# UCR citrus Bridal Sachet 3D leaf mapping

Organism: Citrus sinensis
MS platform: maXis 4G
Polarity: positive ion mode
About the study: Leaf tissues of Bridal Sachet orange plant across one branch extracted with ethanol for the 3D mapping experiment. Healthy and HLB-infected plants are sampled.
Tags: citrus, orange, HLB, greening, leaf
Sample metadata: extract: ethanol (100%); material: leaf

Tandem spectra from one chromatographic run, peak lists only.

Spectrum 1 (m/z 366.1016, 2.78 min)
153.016	37
177.053	43
252.044	25
291.045	14
301.071	19
303.084	48
325.076	100
325.321	15
326.081	25
327.070	14
334.082	78
334.343	20
343.088	97
359.047	21

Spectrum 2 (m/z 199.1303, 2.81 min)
81.034	11
173.984	5
177.955	6
199.128	100

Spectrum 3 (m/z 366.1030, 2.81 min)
143.001	22
153.022	19
177.051	17
185.008	24
203.026	20
207.059	30
301.075	87
303.085	93
304.090	22
324.081	25
325.081	100
333.071	43
334.084	70
343.088	43

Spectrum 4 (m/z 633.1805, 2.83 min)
177.057	19
180.042	6
258.046	6
301.075	13
303.109	6
304.107	7
331.100	15
344.022	9
479.111	6
483.128	6
630.166	9
630.673	11
631.167	100
633.186	93

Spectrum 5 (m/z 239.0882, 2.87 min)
159.969	5
180.981	6
221.114	3
239.087	100

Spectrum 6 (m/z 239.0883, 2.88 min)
171.037	2
177.054	4
186.088	2
186.937	2
197.015	2
201.095	3
202.986	2
204.015	2
213.110	2
216.992	2
223.101	2
223.134	2
230.076	2
239.088	100

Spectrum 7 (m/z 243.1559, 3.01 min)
155.647	13
243.159	100

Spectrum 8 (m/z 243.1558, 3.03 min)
158.047	9
233.054	10
235.850	5
243.154	100

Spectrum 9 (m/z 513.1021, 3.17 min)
127.043	12
145.101	11
148.046	10
173.097	16
174.968	12
178.055	11
203.145	12
253.043	12
257.115	12
297.061	12
337.054	41
383.890	13
485.678	11
513.105	100

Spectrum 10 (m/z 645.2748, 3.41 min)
149.088	8
177.053	7
267.119	7
311.129	7
331.121	8
336.996	9
381.158	7
392.158	13
421.135	14
454.954	8
483.231	13
486.183	8
643.326	10
645.267	100

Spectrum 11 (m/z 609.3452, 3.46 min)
121.105	19
127.119	25
155.039	20
177.053	25
191.144	23
289.251	100
291.267	20
305.249	22
307.263	75
325.278	40
555.316	23
557.326	21
590.260	19
607.268	31

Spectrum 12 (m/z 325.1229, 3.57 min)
90.930	10
98.978	23
121.102	11
175.132	10
191.140	10
207.056	9
228.134	12
233.100	11
253.146	15
303.070	14
306.148	9
315.137	33
323.141	19
325.123	100

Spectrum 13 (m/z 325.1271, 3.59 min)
76.041	4
123.116	4
151.074	4
157.000	5
239.139	4
264.846	5
300.143	7
305.013	4
313.066	4
315.145	23
315.178	4
323.146	7
323.254	5
325.127	100

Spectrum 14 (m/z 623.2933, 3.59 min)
127.074	11
145.104	8
161.134	10
171.112	11
177.056	19
189.124	14
207.138	34
281.175	100
282.127	9
282.177	20
299.183	53
300.189	12
621.166	7
621.198	9

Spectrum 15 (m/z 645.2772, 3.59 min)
265.086	10
317.110	9
351.183	8
353.036	9
376.655	11
396.163	8
468.082	10
483.237	13
513.309	8
557.176	10
589.010	9
642.269	14
643.438	9
645.269	100

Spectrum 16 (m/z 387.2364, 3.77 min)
134.038	4
137.064	4
177.054	9
194.983	3
219.013	4
253.102	4
253.146	5
256.976	4
269.139	5
316.064	4
346.085	5
349.237	4
385.282	4
387.233	100

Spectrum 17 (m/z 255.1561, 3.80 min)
87.045	12
161.015	8
212.994	8
238.083	12
255.156	100

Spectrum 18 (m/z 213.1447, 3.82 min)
172.970	5
213.147	100

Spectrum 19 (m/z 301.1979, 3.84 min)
81.070	12
129.054	13
176.025	7
177.005	8
237.108	4
239.016	10
244.997	10
262.993	5
277.049	8
301.199	100

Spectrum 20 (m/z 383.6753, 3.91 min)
130.064	15
136.074	9
205.076	6
237.012	6
238.120	8
272.119	7
298.132	6
301.069	6
326.162	6
327.347	6
369.684	10
374.672	25
375.663	8
383.675	100

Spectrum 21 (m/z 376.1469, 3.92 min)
130.064	24
170.067	8
177.061	6
226.000	7
226.051	8
229.042	5
265.050	8
304.092	6
315.113	6
319.126	6
341.158	9
345.059	6
362.161	8
376.146	100

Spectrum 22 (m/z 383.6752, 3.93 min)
97.064	9
117.088	12
130.064	36
152.941	10
233.099	12
239.122	9
305.078	10
309.081	11
328.114	9
353.159	11
369.682	10
374.666	31
375.177	9
383.676	100

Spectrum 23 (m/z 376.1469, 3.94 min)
130.066	14
175.075	6
185.050	5
197.077	5
217.083	5
243.052	9
253.051	6
261.080	6
310.107	5
318.077	6
346.092	7
362.146	9
367.135	8
376.148	100

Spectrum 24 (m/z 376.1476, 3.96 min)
102.074	3
120.085	2
130.067	5
191.027	3
233.219	2
264.903	2
269.139	2
280.089	2
299.119	2
319.135	2
332.060	2
346.061	4
357.724	2
376.147	100

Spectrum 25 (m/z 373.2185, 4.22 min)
124.987	8
158.995	7
177.003	7
211.058	9
258.056	15
267.096	14
285.084	12
287.110	14
318.115	9
325.120	18
325.224	10
368.200	6
371.241	6
373.217	100

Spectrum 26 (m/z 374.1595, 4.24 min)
149.011	31
176.023	29
201.056	29
215.147	47
231.137	37
250.067	49
252.093	80
264.011	28
277.229	35
287.057	40
287.110	33
318.104	44
322.019	43
325.124	100

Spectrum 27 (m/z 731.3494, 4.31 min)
159.001	10
161.127	9
240.055	9
337.095	11
355.135	9
373.147	10
374.679	13
407.243	11
425.187	9
590.067	9
619.241	9
653.245	11
728.818	11
731.352	100

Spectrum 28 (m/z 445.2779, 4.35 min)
109.104	5
115.077	3
215.124	3
246.027	4
257.958	2
273.017	2
278.074	3
348.081	3
355.060	3
359.147	2
387.235	2
425.315	4
443.261	10
445.278	100

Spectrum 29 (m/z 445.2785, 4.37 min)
95.087	1
117.089	1
147.042	2
172.106	2
188.069	1
252.160	2
306.973	2
310.920	2
346.061	4
349.200	2
365.016	2
394.092	2
443.266	11
445.278	100

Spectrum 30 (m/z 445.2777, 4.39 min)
131.047	3
138.100	2
269.227	2
275.949	2
281.045	2
326.047	3
328.058	2
332.396	3
335.095	2
374.157	2
387.234	1
414.776	9
443.262	4
445.278	100

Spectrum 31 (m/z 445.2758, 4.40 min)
117.090	6
176.940	2
200.152	2
244.149	4
259.076	3
266.075	2
311.218	1
319.187	1
334.094	2
387.108	2
428.111	2
443.009	2
443.262	3
445.277	100

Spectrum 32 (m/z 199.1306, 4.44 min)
81.031	100
111.041	27
139.065	17
147.931	10
156.063	13
158.956	9
161.053	9
166.078	10
171.079	23
171.103	19
176.023	16
179.001	15
187.090	23
199.130	28

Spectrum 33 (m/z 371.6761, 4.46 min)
181.012	4
315.083	9
327.053	5
327.651	14
328.153	4
340.659	12
343.081	63
344.082	11
349.665	13
350.163	4
357.090	5
358.106	12
362.668	6
371.676	100

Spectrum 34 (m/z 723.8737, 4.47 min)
349.665	24
371.676	100
372.176	68
638.320	26
638.361	29
654.360	40
664.341	25
682.353	69
683.355	20
698.382	19
704.397	55
705.407	24
708.364	21
723.876	28

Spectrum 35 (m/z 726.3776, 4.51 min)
225.040	12
229.153	16
278.910	13
305.826	12
343.060	12
349.665	12
350.663	12
367.262	13
397.132	13
471.235	13
549.312	14
585.313	12
682.357	15
726.387	100

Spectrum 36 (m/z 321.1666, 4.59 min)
109.101	7
166.054	9
182.095	11
191.008	7
223.097	6
243.039	7
256.992	9
273.067	6
319.186	9
321.165	100

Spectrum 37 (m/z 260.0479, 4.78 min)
132.966	16
158.032	27
186.029	55
195.034	80
196.028	21
207.031	21
209.012	55
223.067	20
224.059	29
225.042	93
226.041	63
227.021	46
228.013	23
260.045	100

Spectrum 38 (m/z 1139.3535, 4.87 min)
365.063	7
380.088	3
395.111	100
396.115	17
397.116	2
767.235	16
768.237	6

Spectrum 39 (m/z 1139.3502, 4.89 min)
365.061	5
380.089	2
395.110	100
396.113	16
397.115	3
767.235	19
768.233	8

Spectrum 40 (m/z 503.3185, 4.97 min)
81.034	6
157.085	5
187.068	3
242.099	4
290.055	3
302.109	5
404.100	4
436.457	4
448.810	4
460.999	3
461.431	5
483.043	3
501.298	17
503.319	100

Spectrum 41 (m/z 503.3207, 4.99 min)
149.988	3
233.966	4
242.041	4
277.122	3
293.039	4
313.140	5
399.028	3
407.033	3
418.128	3
429.402	4
483.349	3
501.305	7
501.717	3
503.318	100

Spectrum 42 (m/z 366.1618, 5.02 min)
133.100	7
170.976	6
237.035	5
257.090	6
277.215	18
284.114	9
321.062	6
333.178	6
345.093	6
349.249	5
357.156	100
357.657	59
358.158	8
366.164	14

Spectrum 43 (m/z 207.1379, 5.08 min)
93.071	12
121.100	13
126.053	12
133.100	26
147.116	18
159.068	13
161.063	12
164.065	13
167.082	17
175.089	15
189.128	18
191.136	18
193.098	13
207.142	100

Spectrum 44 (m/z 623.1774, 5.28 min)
258.044	10
309.026	10
357.058	12
371.067	13
387.070	14
393.971	10
401.068	100
402.076	20
415.039	15
416.086	35
426.121	10
506.203	10
593.141	16
623.183	92

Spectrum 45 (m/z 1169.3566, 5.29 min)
365.100	69
366.100	14
395.067	17
410.103	7
425.122	100
426.127	18
427.122	4
767.236	26
768.234	15
769.234	5
827.261	6
828.334	5
879.888	3
982.852	4

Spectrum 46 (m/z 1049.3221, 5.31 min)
335.047	3
350.080	4
365.100	100
366.104	22
367.104	3
707.206	21
708.211	9

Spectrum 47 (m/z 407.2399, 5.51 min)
123.116	4
236.959	3
248.891	3
263.197	4
270.803	5
306.964	4
319.064	5
347.122	4
348.682	3
355.137	3
355.670	3
405.209	4
405.232	4
407.239	100

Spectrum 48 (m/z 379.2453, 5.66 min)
311.093	2
334.670	1
343.144	1
348.687	1
359.112	6
366.070	1
370.235	2
375.104	3
375.719	2
376.105	2
377.112	4
377.163	9
377.664	3
379.246	100

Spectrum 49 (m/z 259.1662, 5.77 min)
123.118	9
125.098	9
133.973	10
152.054	9
159.008	9
189.098	12
197.013	14
206.083	12
219.040	10
226.051	13
229.151	14
241.034	10
249.070	9
259.166	100

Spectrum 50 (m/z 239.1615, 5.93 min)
146.058	10
149.061	6
160.118	8
171.109	8
174.080	7
181.119	7
188.075	8
195.107	10
197.107	11
198.107	7
215.107	14
218.056	11
230.118	10
239.162	100

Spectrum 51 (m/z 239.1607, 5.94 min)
107.054	14
118.002	10
149.062	8
158.083	11
170.916	8
200.072	10
200.976	11
205.038	8
214.114	12
221.082	9
224.997	11
233.973	13
235.059	10
239.160	100

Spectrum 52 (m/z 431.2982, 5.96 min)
133.065	10
209.085	3
210.901	5
347.187	2
347.959	4
361.021	4
367.003	4
393.116	3
429.280	11
429.356	6
431.297	100

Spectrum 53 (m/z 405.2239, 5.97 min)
175.137	12
209.148	14
269.176	10
319.134	16
329.062	26
332.015	10
332.062	16
333.066	14
339.883	11
347.071	33
375.060	36
375.095	18
403.265	12
405.228	100

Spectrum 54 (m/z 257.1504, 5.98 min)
149.126	7
168.076	6
186.107	6
193.139	7
195.100	15
201.996	7
213.042	7
215.978	9
216.943	7
232.091	11
236.045	6
236.094	6
239.146	11
257.149	100

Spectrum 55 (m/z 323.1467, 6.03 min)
119.088	11
128.059	6
159.003	6
208.025	8
209.116	6
283.928	12
298.058	8
323.146	100

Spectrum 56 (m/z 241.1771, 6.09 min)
81.033	86
109.063	17
139.072	65
139.104	14
142.060	42
144.066	15
153.087	38
169.017	16
183.133	46
196.013	14
206.092	16
208.127	26
229.043	15
241.179	100

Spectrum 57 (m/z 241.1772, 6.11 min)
81.033	100
110.074	7
139.073	64
142.059	13
153.085	33
168.107	8
181.006	7
183.137	36
184.138	11
198.111	6
204.024	6
224.047	7
226.031	7
241.180	56

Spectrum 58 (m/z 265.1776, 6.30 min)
103.049	11
130.880	11
187.969	12
217.037	9
238.995	8
240.977	11
242.991	12
265.180	100

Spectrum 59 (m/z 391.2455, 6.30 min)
133.105	7
185.930	6
201.142	6
224.064	5
291.162	11
321.167	6
344.083	11
365.070	8
373.098	7
381.850	4
389.125	67
391.246	100

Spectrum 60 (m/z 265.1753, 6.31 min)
89.059	6
136.928	9
167.017	9
177.052	14
223.069	7
225.045	6
230.203	6
234.187	16
238.974	5
242.027	7
244.962	8
254.097	14
260.048	7
265.176	100

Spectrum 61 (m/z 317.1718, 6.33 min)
150.067	8
177.942	8
192.005	9
202.100	7
218.197	7
223.106	9
227.132	7
235.957	8
261.094	7
281.252	9
287.143	6
288.006	8
305.916	7
317.176	100

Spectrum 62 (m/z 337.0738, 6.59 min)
121.101	8
127.072	4
211.027	4
237.127	6
273.023	4
283.905	5
297.080	6
304.885	6
335.129	2
335.220	8
337.076	100

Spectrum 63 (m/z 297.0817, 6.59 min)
125.060	25
207.042	22
209.011	30
225.044	55
226.045	21
227.027	22
228.986	20
250.981	27
265.017	40
266.997	36
268.997	24
281.055	19
283.031	100
284.034	40

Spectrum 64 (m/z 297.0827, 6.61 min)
192.980	21
207.032	16
225.042	30
229.000	26
265.019	30
266.020	23
266.999	49
267.988	37
268.997	14
281.055	38
282.050	35
283.031	100
284.025	19
286.024	18

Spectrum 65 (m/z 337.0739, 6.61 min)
186.027	4
195.030	4
197.064	6
214.032	4
224.058	3
225.056	9
227.075	3
228.040	11
229.034	5
233.042	5
242.025	4
270.999	4
299.059	4
337.073	100

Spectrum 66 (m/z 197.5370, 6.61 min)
114.956	7
166.989	5
186.030	83
187.029	12
193.040	14
195.036	100
196.036	18

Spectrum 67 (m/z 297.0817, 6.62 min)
121.063	26
190.994	29
209.008	28
225.048	50
226.037	25
265.021	37
266.023	28
267.000	100
269.000	26
280.265	28
281.048	45
282.054	48
283.033	66
284.005	33

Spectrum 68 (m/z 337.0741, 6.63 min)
105.061	6
163.106	6
190.969	6
210.064	6
260.151	11
296.878	5
298.986	6
334.959	7
335.229	5
337.073	100

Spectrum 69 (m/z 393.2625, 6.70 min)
94.074	10
215.040	13
244.217	5
257.919	9
306.921	11
339.930	7
340.385	3
349.093	7
351.182	6
352.088	5
391.211	5
391.262	12
393.265	100

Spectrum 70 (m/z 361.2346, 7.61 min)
125.029	5
134.011	7
205.017	6
287.039	5
331.364	4
359.112	6
359.251	5
361.235	100

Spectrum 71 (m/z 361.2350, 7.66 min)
105.032	13
147.014	10
267.192	8
291.129	5
305.015	9
324.231	17
327.265	7
361.234	100

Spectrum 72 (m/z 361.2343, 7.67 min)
99.985	13
205.967	9
223.132	7
232.932	7
238.026	9
261.090	7
273.006	11
274.084	10
326.077	9
335.206	11
347.001	12
359.110	8
361.235	100

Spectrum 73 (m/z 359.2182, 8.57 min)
167.110	9
187.006	8
220.087	10
269.033	8
317.946	5
351.216	7
359.223	100

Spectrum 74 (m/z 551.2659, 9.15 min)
389.169	5
392.196	9
420.219	6
421.234	6
433.196	9
447.209	6
449.234	6
450.204	5
461.231	8
463.229	5
493.264	10
549.197	5
549.250	71
551.265	100

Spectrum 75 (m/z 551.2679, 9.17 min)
340.130	6
392.197	9
417.182	6
420.228	7
421.209	6
421.234	9
433.197	13
434.198	6
435.234	7
461.193	6
463.211	6
521.255	14
549.249	100
551.265	60

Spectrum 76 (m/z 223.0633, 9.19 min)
108.018	10
116.969	6
155.974	8
187.965	10
194.108	7
200.967	14
201.988	8
203.052	11
203.140	21
207.064	8
209.026	9
210.978	8
212.143	9
223.061	100

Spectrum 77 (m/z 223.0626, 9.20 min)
115.966	9
116.003	9
125.034	9
153.068	11
177.021	24
191.007	12
202.974	11
203.136	20
209.004	13
212.121	22
216.934	11
218.046	10
221.144	17
223.062	100

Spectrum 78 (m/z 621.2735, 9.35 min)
390.185	2
417.185	3
430.171	2
431.188	3
460.227	4
474.210	3
519.237	3
522.262	3
547.199	2
547.225	3
548.237	4
593.279	10
594.281	2
621.271	100

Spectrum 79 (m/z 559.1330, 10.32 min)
88.047	2
149.046	2
224.059	3
225.037	2
287.002	2
299.084	2
309.136	2
365.942	2
372.106	4
373.107	2
420.826	2
556.480	2
557.111	2
559.135	100

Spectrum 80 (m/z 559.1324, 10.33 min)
223.061	1
224.063	1
225.041	1
225.063	1
299.075	2
300.057	1
301.068	1
355.071	1
371.100	3
372.110	1
373.097	4
374.109	1
375.088	1
559.132	100

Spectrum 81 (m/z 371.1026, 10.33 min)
190.989	11
266.995	24
267.046	16
268.974	53
281.054	12
285.005	71
286.015	26
299.063	19
303.018	22
331.298	17
355.071	100
356.069	36
357.060	25
371.100	41

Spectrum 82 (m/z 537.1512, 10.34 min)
207.028	17
223.063	26
225.042	62
226.041	13
227.024	17
266.995	26
285.012	49
286.006	15
297.074	16
299.064	29
355.071	51
356.070	26
371.099	100
372.101	23

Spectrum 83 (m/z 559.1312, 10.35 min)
225.052	1
227.022	1
232.060	1
269.987	1
285.009	1
287.011	1
297.090	1
299.082	1
301.056	1
357.064	1
371.099	1
373.094	3
374.101	1
559.130	100

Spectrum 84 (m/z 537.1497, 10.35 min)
209.010	16
223.061	61
225.041	27
281.050	16
285.006	70
286.008	29
297.079	16
299.063	60
355.071	85
356.071	38
357.071	22
371.102	100
372.107	18
373.100	24

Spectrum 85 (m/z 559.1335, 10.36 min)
225.086	1
227.068	1
228.033	1
355.078	3
371.108	2
372.102	2
373.096	3
373.127	3
374.105	2
509.045	2
545.852	1
553.526	2
557.345	2
559.133	100

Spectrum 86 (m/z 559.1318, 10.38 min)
168.041	9
223.075	8
223.896	7
240.028	6
300.084	8
301.224	5
357.072	7
371.111	6
373.100	6
388.154	6
408.030	7
516.221	6
556.528	6
559.134	100

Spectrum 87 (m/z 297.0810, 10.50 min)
118.001	59
208.033	49
209.008	76
225.040	41
226.044	49
236.923	51
241.114	46
248.988	63
265.022	61
266.978	61
275.250	44
281.052	100
283.038	44
283.705	56

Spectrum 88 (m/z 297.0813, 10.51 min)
90.982	26
142.125	25
190.996	34
208.994	27
225.043	80
233.902	25
243.873	28
248.992	21
266.999	100
268.995	56
270.908	25
282.056	49
283.025	45
295.178	25

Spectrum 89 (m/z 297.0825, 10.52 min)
83.088	37
125.095	30
209.011	49
209.038	33
222.003	25
224.028	34
227.026	32
255.903	34
256.907	25
266.999	49
281.044	43
283.029	100
295.077	25
295.187	30

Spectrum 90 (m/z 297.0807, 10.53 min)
77.003	35
168.041	44
190.992	37
207.035	29
210.927	42
214.015	39
225.031	55
250.983	32
254.017	34
279.226	50
281.057	100
283.039	73
284.999	29
295.162	81

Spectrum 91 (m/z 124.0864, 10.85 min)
84.960	4
124.087	100
